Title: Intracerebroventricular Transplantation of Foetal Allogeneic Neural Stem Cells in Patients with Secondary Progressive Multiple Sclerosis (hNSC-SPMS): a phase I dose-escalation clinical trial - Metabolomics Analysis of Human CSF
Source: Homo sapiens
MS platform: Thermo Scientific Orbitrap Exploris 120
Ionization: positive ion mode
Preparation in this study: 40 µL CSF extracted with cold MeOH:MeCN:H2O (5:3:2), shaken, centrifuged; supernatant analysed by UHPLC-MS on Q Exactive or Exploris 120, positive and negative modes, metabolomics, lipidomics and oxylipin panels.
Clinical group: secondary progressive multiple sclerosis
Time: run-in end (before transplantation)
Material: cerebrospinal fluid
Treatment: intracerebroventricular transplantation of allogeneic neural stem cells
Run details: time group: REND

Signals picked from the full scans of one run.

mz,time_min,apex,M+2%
69.045,2.20,7.0e4,-
536.165,2.20,5.8e4,-
167.125,2.21,4.9e5,-
172.170,2.21,2.6e5,-
171.138,2.21,1.0e5,-
195.993,2.21,6.8e4,-
100.112,2.21,6.6e4,-
68.993,2.21,5.3e4,-
343.266,2.21,4.7e4,-
100.510,2.21,4.5e4,-
423.199,2.21,3.3e5,-
435.055,2.21,9.6e4,-
481.061,2.21,5.8e4,-
383.259,2.21,5.0e4,-
429.405,2.21,4.9e4,-
413.288,2.22,5.1e5,-
924.270,2.22,3.4e5,-
926.270,2.22,2.3e5,-
298.347,2.22,2.2e5,-
372.882,2.22,1.1e5,-
373.295,2.22,8.9e4,-
284.910,2.22,5.2e4,-
889.233,2.22,3.8e4,-
393.832,2.22,3.5e4,-
929.226,2.22,5.6e5,-
798.163,2.22,9.0e4,-
99.014,2.22,8.9e4,-
201.185,2.22,6.9e4,-
508.857,2.22,5.0e4,-
397.835,2.22,4.3e4,-
786.601,2.22,4.0e4,-
415.303,2.22,3.9e4,-
385.379,2.22,3.8e4,-
323.147,2.22,3.6e4,-
188.092,2.23,6.3e5,-
114.074,2.23,4.4e5,-
179.107,2.23,2.2e5,-
167.055,2.23,2.0e5,-
190.071,2.23,1.2e5,-
189.092,2.23,6.1e4,-
